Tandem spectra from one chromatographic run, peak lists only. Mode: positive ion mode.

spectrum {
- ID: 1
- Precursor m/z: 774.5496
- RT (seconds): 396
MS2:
175.1472 1
184.0750 5
185.0790 2
292.2983 1
305.2866 1
339.2913 2
385.2754 24
387.2924 2
390.2796 12
508.2913 2
520.3521 1
589.5117 1
633.5297 6
716.5845 1
756.5148 1
756.5431 2
774.5486 100
}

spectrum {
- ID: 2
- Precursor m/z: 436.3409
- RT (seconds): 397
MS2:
149.0207 36
279.1544 5
391.2846 53
436.3382 100
}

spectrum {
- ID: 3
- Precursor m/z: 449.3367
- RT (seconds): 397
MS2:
59.0637 45
407.3706 3
449.3391 100
}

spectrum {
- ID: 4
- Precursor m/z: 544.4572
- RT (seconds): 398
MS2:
95.0875 3
299.2279 29
327.2518 21
327.2702 9
355.2938 25
439.3677 42
544.4559 100
}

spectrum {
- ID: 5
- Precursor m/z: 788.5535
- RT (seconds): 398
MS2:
146.9822 1
184.0702 1
577.5164 1
583.5029 1
603.5347 17
605.4902 4
605.5239 1
701.5220 1
729.4802 18
788.5523 100
}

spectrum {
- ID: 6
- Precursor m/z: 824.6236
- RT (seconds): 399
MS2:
184.0733 13
725.5214 3
762.4632 2
764.4809 14
766.5692 100
824.6230 16
}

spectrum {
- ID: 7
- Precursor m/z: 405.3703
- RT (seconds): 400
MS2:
95.0874 3
111.0810 2
149.0165 2
181.1119 4
195.1345 2
223.1683 6
405.3723 100
}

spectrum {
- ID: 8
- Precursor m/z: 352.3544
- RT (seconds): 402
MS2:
86.1004 6
88.1132 2
127.0887 2
204.1392 5
279.0859 5
335.2816 6
352.3593 100
}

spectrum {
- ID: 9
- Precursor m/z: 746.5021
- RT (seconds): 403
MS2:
124.9996 3
164.0113 4
184.0732 100
185.0761 17
186.0768 11
605.4791 7
605.5062 5
703.4660 25
746.5040 87
}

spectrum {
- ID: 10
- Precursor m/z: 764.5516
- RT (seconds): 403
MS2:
146.9816 1
184.0721 1
186.0765 1
279.2670 1
559.5101 1
579.5353 20
581.4888 2
581.5078 1
705.4823 17
764.5541 100
}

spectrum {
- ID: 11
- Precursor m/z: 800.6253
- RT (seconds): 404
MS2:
184.0734 16
740.4847 3
741.4660 3
742.5731 100
}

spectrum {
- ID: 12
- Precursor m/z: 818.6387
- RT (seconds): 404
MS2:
184.0738 17
760.5826 100
}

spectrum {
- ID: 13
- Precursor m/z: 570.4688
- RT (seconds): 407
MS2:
71.0894 2
109.1006 2
265.2489 5
265.2684 3
271.1917 31
299.2225 6
325.2379 18
327.2587 7
353.2685 17
355.2782 2
381.3070 21
383.3091 15
409.3272 66
437.3532 9
437.3768 9
465.3845 46
465.3995 21
570.4658 100
}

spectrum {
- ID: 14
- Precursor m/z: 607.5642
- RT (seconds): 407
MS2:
97.1018 1
123.1158 2
244.2057 3
261.2197 4
310.2546 3
311.2588 10
312.2596 11
335.2610 14
336.2575 9
337.2731 4
338.2806 7
340.2903 4
495.2585 2
551.3182 8
571.4536 1
572.4655 21
572.4821 20
590.4590 3
590.4955 23
607.5636 100
}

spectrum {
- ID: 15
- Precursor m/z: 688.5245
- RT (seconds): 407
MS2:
89.0613 2
105.0728 4
311.2581 20
325.2740 4
378.2648 2
378.2854 3
503.2949 15
547.5031 12
547.5246 2
671.4097 6
671.4387 6
671.4991 9
688.5181 100
}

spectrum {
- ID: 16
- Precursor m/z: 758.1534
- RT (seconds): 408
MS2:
86.0986 3
184.0728 100
185.0714 3
}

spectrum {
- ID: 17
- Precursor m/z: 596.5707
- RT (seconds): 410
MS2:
59.0640 14
59.0735 3
71.0484 2
149.1323 1
161.1370 3
263.2385 12
299.2219 23
361.3305 5
379.2772 5
407.3175 35
409.3275 4
491.4026 23
491.4169 10
519.4286 5
579.4654 16
579.4807 5
596.5708 100
}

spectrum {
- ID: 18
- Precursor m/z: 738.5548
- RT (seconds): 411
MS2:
185.1302 2
203.1807 4
269.2231 4
280.2998 7
293.2833 3
361.2725 100
378.2753 70
452.3156 2
484.2823 8
580.5345 4
597.5207 36
720.5255 6
736.1849 6
}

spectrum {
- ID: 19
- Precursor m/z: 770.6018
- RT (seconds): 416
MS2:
184.0734 18
341.3047 1
342.3082 2
343.3116 1
627.5325 4
628.5338 7
629.5398 43
770.5946 100
}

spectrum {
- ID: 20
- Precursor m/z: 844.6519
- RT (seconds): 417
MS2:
184.0722 12
659.5935 10
786.5969 100
844.6474 24
}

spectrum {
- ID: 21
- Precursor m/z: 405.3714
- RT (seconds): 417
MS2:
137.1404 3
139.0756 1
139.0814 3
149.0257 1
195.1355 2
209.1527 2
265.2136 2
280.1614 2
322.1406 3
387.3460 2
405.3728 100
}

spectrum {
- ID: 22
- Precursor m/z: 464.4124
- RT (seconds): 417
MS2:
74.0994 2
223.1672 3
343.0010 2
405.3736 100
447.1256 4
447.3684 8
447.4035 11
464.4116 20
}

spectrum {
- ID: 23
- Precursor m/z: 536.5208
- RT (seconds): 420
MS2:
82.0667 3
146.1529 3
253.2776 9
264.2683 75
265.2731 100
266.2780 54
281.0587 10
282.2841 10
283.2834 21
284.2867 9
419.2213 2
503.1061 3
506.5139 8
518.5247 34
}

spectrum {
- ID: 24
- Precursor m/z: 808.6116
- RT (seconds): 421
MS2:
146.9817 8
603.5320 19
625.5157 76
749.5074 100
}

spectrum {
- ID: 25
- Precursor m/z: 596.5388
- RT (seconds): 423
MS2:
123.1159 18
203.1752 13
264.2662 17
277.1796 18
297.2016 16
299.2256 16
299.2444 20
299.2623 19
325.2398 17
337.2728 36
407.3142 38
409.3289 34
491.4071 45
519.4691 100
519.4899 24
534.5117 27
547.4659 83
547.4921 17
561.4097 13
561.4899 57
579.3674 18
579.4973 59
}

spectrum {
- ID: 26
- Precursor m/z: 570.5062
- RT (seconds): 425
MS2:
95.0905 4
271.2281 3
283.2159 2
283.2310 11
285.2451 10
299.2550 32
311.2632 39
325.2513 2
325.2812 11
327.2904 12
327.3008 4
339.2940 5
535.4724 100
553.4501 2
553.4900 10
570.5056 41
}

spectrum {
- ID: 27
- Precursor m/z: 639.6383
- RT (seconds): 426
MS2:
88.1136 40
264.2695 8
282.2804 1
516.5145 2
534.5239 20
552.5342 8
639.6365 100
}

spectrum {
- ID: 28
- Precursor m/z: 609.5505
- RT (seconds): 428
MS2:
197.0819 2
264.2433 2
311.2582 25
312.2619 26
314.2762 2
336.2637 3
337.2736 28
338.2784 37
574.4904 100
592.5012 29
}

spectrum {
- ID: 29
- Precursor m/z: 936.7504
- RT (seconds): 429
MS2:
293.2207 26
302.1098 20
472.4225 16
507.3584 42
545.5058 100
546.4994 48
546.5117 62
591.5024 46
607.4714 28
627.4534 43
767.6128 84
849.6663 77
867.7139 17
867.7402 22
883.6742 22
883.7266 34
901.7193 55
}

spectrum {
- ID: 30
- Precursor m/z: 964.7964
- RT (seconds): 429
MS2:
413.2644 19
574.5153 100
964.7885 48
}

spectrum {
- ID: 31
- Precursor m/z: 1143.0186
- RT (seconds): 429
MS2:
264.2670 5
516.5269 3
534.5187 44
552.5403 40
558.5341 3
574.5109 20
575.5297 5
576.5231 5
589.5587 5
589.5799 2
590.4860 100
590.5516 4
590.5836 13
591.4028 2
591.4952 79
591.5652 2
752.5558 4
1143.0035 40
}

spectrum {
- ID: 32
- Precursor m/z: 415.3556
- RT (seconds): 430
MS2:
71.0847 2
88.1132 11
89.1201 6
123.0783 4
149.0949 1
151.0752 38
159.1152 2
176.0800 1
177.0893 10
191.1033 12
191.1175 2
205.1266 8
219.1399 1
234.9053 2
256.9666 3
286.1350 5
355.2140 1
415.3580 100
}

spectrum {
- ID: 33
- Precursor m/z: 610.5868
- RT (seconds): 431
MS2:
59.0634 14
261.2217 1
262.2210 1
264.2657 1
311.2565 3
312.2591 5
313.2697 6
314.2780 5
315.2783 4
335.2567 3
336.2586 5
337.2674 7
338.2765 5
339.2799 5
407.3196 2
505.4213 2
533.4398 1
534.5258 2
575.4924 40
592.5047 1
593.5024 12
610.5847 100
}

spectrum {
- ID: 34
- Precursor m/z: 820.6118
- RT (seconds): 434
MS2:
184.0733 16
760.5085 3
762.5979 100
}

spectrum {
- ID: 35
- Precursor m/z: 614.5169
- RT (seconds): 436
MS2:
83.0878 7
100.1082 9
100.1162 4
238.9702 7
253.0000 5
281.0143 5
614.5197 100
}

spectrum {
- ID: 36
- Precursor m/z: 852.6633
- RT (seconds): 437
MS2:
184.0758 30
184.0865 14
392.2932 4
763.5703 16
764.5877 22
765.5938 94
791.5063 28
792.5063 100
792.5458 11
794.5975 98
794.6251 39
}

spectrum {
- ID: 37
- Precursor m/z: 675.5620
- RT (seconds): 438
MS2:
59.0670 15
675.5605 100
}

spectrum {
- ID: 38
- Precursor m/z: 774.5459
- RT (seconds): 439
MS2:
120.9687 2
184.0715 42
185.0728 4
355.0637 2
355.0796 2
492.3331 7
633.5291 2
731.4913 21
762.5934 24
762.6241 8
763.6021 36
764.5767 4
764.6108 9
774.5374 100
}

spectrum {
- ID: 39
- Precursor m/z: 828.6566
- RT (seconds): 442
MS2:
184.0737 12
766.4843 2
768.5109 17
768.5969 3
768.6191 4
769.5090 5
770.6063 100
}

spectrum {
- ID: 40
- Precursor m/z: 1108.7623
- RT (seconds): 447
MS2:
236.2393 2
264.2711 5
586.5976 8
588.5947 2
604.5988 47
622.6030 9
718.5504 2
766.6486 3
785.5969 2
793.6262 3
810.6129 6
946.7132 11
1090.7460 29
1090.7776 30
1108.7701 100
}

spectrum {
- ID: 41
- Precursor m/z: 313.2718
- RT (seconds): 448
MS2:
57.0726 2
57.0794 2
65.0399 3
73.0275 4
89.0581 6
90.0626 2
91.0559 65
109.1027 4
149.0237 100
183.1045 7
184.0990 5
184.1108 2
205.0863 28
213.1290 5
240.1561 14
}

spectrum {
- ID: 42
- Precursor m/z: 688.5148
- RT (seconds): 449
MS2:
177.1131 2
221.1421 6
503.2960 11
671.4915 11
688.5232 100
}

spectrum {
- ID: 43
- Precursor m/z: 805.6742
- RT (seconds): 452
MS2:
143.1171 2
143.1540 27
184.0726 25
387.3035 1
388.3050 2
413.2639 13
414.2681 21
415.2717 12
531.3633 1
532.3693 3
576.5016 1
606.5421 2
615.5095 1
622.4800 2
718.5670 2
745.4811 2
745.5156 1
746.4857 2
746.6104 2
747.6006 3
788.6196 4
805.6744 100
}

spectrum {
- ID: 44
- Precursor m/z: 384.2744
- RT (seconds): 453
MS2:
57.0733 2
73.0263 1
73.0353 4
121.0629 4
165.0936 15
227.1201 7
227.1309 2
255.1238 29
384.2770 100
}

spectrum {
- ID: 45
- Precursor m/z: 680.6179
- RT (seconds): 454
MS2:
439.2037 6
495.2669 23
551.3298 27
607.3915 36
663.4531 100
}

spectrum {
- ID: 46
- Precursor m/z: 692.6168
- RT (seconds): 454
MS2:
55.0579 1
83.0868 2
100.1133 30
319.1949 8
320.2004 8
321.2161 1
375.2186 4
376.2272 3
551.3129 1
577.5166 3
632.4640 14
692.6168 100
}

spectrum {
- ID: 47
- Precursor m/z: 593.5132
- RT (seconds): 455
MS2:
135.1226 4
211.1851 7
245.2323 5
313.2784 78
337.2729 31
339.2989 21
575.5032 100
575.5585 13
593.5164 100
}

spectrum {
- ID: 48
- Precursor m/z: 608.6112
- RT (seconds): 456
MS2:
311.2609 4
370.3391 4
383.1357 8
384.1409 13
439.2101 2
440.2050 41
440.2227 7
495.2539 10
495.2758 20
496.2728 100
531.4155 7
531.4465 5
551.3140 5
552.3279 93
552.3539 7
573.4933 15
591.4939 10
}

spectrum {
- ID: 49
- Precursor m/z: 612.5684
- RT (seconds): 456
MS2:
313.2726 13
314.2768 24
315.2793 16
337.2717 10
338.2766 23
339.2799 16
340.2910 2
507.4434 3
576.5085 4
577.5092 100
595.5193 5
}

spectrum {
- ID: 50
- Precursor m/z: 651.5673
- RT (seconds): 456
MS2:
59.0628 36
263.2327 7
353.2676 52
354.2721 49
355.2921 7
356.2982 7
379.2887 6
380.2837 9
405.2999 7
406.2997 15
407.3158 43
408.3181 54
436.3515 5
464.3780 8
489.3940 7
490.4009 12
518.4373 9
545.4591 17
546.4597 100
574.4936 7
634.4963 8
634.5180 18
}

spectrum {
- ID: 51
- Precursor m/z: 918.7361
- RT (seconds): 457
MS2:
239.1449 5
256.1671 5
293.2122 11
575.5067 3
589.4824 8
591.4978 24
605.4696 19
627.4484 5
627.4669 4
629.4658 3
645.4713 44
663.4547 8
836.6096 4
865.5489 7
865.6624 9
865.6984 3
880.9182 3
883.7014 59
901.7049 34
901.7385 4
901.7577 3
918.7383 100
}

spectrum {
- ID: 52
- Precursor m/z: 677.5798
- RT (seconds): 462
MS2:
59.0630 12
262.2307 1
379.2820 3
380.2881 4
381.2979 1
382.3004 2
405.2979 1
406.2969 2
408.3212 1
488.3781 1
489.3940 1
490.3924 1
490.4080 1
571.4730 1
572.4733 3
579.5309 11
600.5095 1
604.5146 1
617.1738 2
617.1963 1
660.5298 4
677.5773 100
}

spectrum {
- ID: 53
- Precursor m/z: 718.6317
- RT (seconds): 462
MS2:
59.0641 5
83.0866 7
100.1130 100
184.0725 42
185.0764 7
319.1948 11
320.1974 9
321.2081 6
322.2092 4
375.2223 4
577.5160 9
603.5320 25
658.4808 32
701.5135 5
}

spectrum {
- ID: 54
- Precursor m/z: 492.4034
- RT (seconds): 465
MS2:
60.0850 4
100.1154 3
101.1148 7
102.1287 100
222.1322 2
251.0474 3
307.1114 4
363.1715 32
405.2460 3
419.2267 10
457.3521 5
475.2863 20
492.4078 45
}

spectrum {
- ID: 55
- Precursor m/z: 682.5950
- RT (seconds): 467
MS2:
88.1148 2
100.1131 18
428.2812 3
441.2141 4
496.2587 3
496.2795 5
497.2592 2
497.2791 5
552.3491 3
553.3190 4
553.3331 3
553.3503 4
553.3596 2
572.4707 6
594.4491 3
594.4861 3
608.3903 4
609.3836 2
609.4014 10
664.4626 5
665.4586 62
682.5974 100
}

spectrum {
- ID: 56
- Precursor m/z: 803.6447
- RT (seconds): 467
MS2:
184.0728 3
413.2676 100
662.5693 2
729.5835 2
750.4618 3
750.4783 2
760.5230 4
803.6377 34
}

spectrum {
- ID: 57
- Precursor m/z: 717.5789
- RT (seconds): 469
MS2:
59.0615 4
124.9981 1
184.0730 16
375.2633 1
489.3571 3
576.4990 1
613.4722 2
717.5724 100
}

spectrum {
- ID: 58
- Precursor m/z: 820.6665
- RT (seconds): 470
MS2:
184.0707 23
429.2412 8
430.2389 9
521.3930 21
523.3947 8
547.3970 13
547.4713 6
575.4229 4
605.4673 9
635.5947 18
637.6174 7
750.5726 12
760.6234 5
761.5501 13
761.5968 5
761.6265 24
762.5929 100
785.6135 10
791.1299 10
803.6105 13
803.6325 13
809.6555 16
}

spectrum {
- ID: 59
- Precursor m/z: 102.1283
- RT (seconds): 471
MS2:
58.0668 3
60.0475 28
60.0841 28
74.0983 1
102.1295 100
}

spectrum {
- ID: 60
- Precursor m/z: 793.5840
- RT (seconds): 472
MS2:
59.0650 7
184.0726 14
185.0776 8
186.0728 15
197.0773 5
377.1937 7
496.3714 38
522.3688 9
522.3957 28
574.5086 45
610.5995 37
689.4645 15
708.5183 15
733.4706 36
734.5240 41
734.6030 100
734.6241 5
734.6343 5
744.6035 31
776.6123 21
}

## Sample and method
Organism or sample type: Homo sapiens
Run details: material: subcutaneous adipose tissue; treatment: before acute exercise; method: QTOF positive mode
Study: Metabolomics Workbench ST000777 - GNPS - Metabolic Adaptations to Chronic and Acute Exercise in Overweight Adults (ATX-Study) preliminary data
